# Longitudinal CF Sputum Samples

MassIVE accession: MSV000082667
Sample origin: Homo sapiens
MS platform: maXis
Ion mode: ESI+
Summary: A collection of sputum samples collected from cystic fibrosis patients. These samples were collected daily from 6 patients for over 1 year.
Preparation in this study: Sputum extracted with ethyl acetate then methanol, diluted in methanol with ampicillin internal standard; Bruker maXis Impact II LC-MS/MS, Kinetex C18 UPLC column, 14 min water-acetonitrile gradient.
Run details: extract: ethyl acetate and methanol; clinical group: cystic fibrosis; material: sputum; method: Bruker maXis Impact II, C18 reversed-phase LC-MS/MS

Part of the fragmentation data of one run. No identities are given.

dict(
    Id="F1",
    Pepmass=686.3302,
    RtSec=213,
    mz_array=[120.081, 169.133, 187.106, 229.154, 231.173, 261.145, 267.115, 316.125, 327.131, 345.143, 358.158, 386.162, 427.183, 440.213, 458.220, 522.294, 537.316, 568.214, 588.297, 589.302, 679.856, 679.989, 680.356, 680.865, 683.398, 684.316, 684.374, 686.332],
    intensity_array=[33, 20, 41, 100, 24, 19, 26, 22, 41, 53, 22, 19, 21, 39, 60, 22, 23, 20, 49, 22, 55, 29, 93, 24, 20, 29, 49, 64]
)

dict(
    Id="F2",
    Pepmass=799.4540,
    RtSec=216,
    mz_array=[187.069, 187.106, 201.130, 213.161, 215.142, 229.154, 272.160, 284.195, 288.153, 300.156, 301.152, 314.199, 369.176, 399.223, 400.222, 401.195, 413.227, 500.270, 512.307, 513.299, 514.287, 569.328, 585.354, 595.346, 613.353, 614.352, 781.438, 796.326],
    intensity_array=[14, 57, 8, 12, 9, 11, 13, 9, 29, 68, 17, 12, 9, 47, 12, 10, 8, 27, 28, 14, 12, 13, 10, 13, 100, 23, 12, 22]
)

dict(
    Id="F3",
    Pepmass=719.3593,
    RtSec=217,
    mz_array=[201.122, 215.141, 229.153, 247.121, 251.103, 263.107, 280.126, 343.153, 362.170, 373.137, 415.223, 486.224, 504.266, 529.257, 586.253, 586.321, 599.307, 635.836, 636.316, 637.324, 666.387, 670.273, 709.356, 711.346, 716.390, 717.317, 717.404, 719.357],
    intensity_array=[12, 27, 15, 12, 11, 19, 41, 11, 12, 15, 13, 15, 14, 11, 13, 11, 18, 15, 15, 10, 9, 14, 10, 11, 37, 18, 24, 100]
)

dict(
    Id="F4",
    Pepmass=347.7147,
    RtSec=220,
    mz_array=[84.044, 86.096, 110.071, 111.072, 120.080, 132.102, 136.077, 138.068, 176.122, 178.134, 201.125, 206.128, 209.103, 223.155, 224.161, 229.115, 235.155, 242.149, 251.149, 252.154, 268.179, 276.111, 302.157, 316.173, 324.164, 333.204, 343.186, 344.174],
    intensity_array=[9, 18, 61, 4, 7, 6, 10, 6, 5, 23, 8, 6, 4, 70, 11, 7, 9, 7, 100, 12, 5, 8, 16, 4, 4, 5, 5, 25]
)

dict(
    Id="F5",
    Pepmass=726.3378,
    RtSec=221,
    mz_array=[129.103, 187.108, 201.090, 216.143, 217.122, 226.116, 227.101, 229.152, 241.146, 243.139, 263.138, 294.179, 342.203, 371.231, 372.178, 486.736, 495.752, 503.249, 596.824, 611.316, 629.330, 652.274, 680.271, 703.853, 723.354, 724.362, 724.811, 726.337],
    intensity_array=[11, 4, 4, 4, 4, 9, 3, 13, 4, 3, 7, 5, 5, 3, 3, 3, 3, 3, 3, 3, 4, 4, 4, 4, 5, 5, 3, 100]
)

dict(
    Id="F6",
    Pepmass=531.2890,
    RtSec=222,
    mz_array=[120.082, 171.109, 215.140, 216.140, 245.128, 276.041, 277.046, 278.037, 362.205],
    intensity_array=[4, 3, 35, 7, 3, 100, 13, 7, 5]
)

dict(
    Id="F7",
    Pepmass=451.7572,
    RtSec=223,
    mz_array=[86.097, 120.080, 167.046, 173.129, 184.072, 185.057, 185.098, 201.122, 202.082, 229.154, 230.077, 249.121, 254.163, 263.101, 269.124, 271.177, 277.120, 281.113, 288.203, 298.137, 304.160, 309.108, 343.161, 351.700, 373.235, 401.225, 416.194, 417.244],
    intensity_array=[17, 20, 12, 100, 24, 22, 10, 31, 46, 16, 69, 15, 23, 10, 14, 13, 13, 23, 28, 11, 12, 11, 16, 19, 10, 14, 13, 49]
)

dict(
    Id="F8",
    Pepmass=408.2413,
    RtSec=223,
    mz_array=[86.095, 104.053, 110.072, 120.079, 129.102, 159.112, 166.088, 185.102, 205.117, 211.145, 237.135, 242.118, 244.164, 250.142, 254.160, 255.161, 259.151, 261.119, 302.170, 326.169, 351.700, 352.208, 356.220, 367.245, 373.230, 375.187, 384.198, 401.231],
    intensity_array=[50, 26, 12, 28, 37, 13, 12, 15, 13, 25, 36, 13, 14, 14, 100, 19, 25, 13, 43, 37, 34, 14, 14, 49, 37, 16, 27, 55]
)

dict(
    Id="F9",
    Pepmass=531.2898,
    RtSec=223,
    mz_array=[120.081, 201.124, 215.139, 216.142, 276.040, 277.041, 278.039, 294.051, 362.205, 531.295],
    intensity_array=[11, 4, 43, 7, 100, 17, 9, 4, 12, 4]
)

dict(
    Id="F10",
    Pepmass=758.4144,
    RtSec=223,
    mz_array=[185.162, 187.107, 188.111, 213.155, 215.141, 231.168, 254.058, 288.155, 540.235, 558.804, 589.221, 608.810, 613.880, 614.839, 627.208, 627.318, 665.363, 665.864, 749.389, 751.385, 755.797, 755.868, 756.288, 756.348, 756.378, 756.439, 756.710, 758.406],
    intensity_array=[4, 100, 11, 9, 5, 5, 6, 34, 5, 5, 5, 4, 4, 11, 6, 4, 19, 23, 5, 5, 4, 5, 5, 5, 7, 5, 13, 26]
)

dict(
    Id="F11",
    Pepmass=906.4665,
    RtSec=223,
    mz_array=[226.072, 244.124, 343.172, 407.193, 454.194, 456.248, 471.246, 516.237, 564.214, 616.207, 657.333, 667.686, 683.333, 744.852, 758.348, 774.315, 778.389, 832.615, 843.638, 850.826, 869.686, 876.003, 895.059, 895.908, 902.503, 903.515, 904.520, 906.467],
    intensity_array=[7, 7, 9, 9, 7, 9, 16, 7, 9, 8, 9, 8, 7, 8, 8, 8, 8, 7, 14, 8, 7, 8, 7, 8, 31, 31, 11, 100]
)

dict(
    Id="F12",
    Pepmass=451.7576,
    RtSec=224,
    mz_array=[86.098, 120.080, 128.107, 173.128, 174.130, 175.122, 185.053, 185.099, 195.115, 201.123, 202.082, 205.117, 230.076, 237.134, 254.162, 255.162, 281.112, 288.202, 293.161, 302.171, 304.158, 351.700, 352.200, 373.237, 384.204, 401.228, 417.244],
    intensity_array=[9, 6, 6, 100, 8, 3, 3, 7, 4, 16, 7, 4, 10, 13, 24, 5, 3, 3, 4, 8, 4, 12, 3, 6, 9, 14, 9]
)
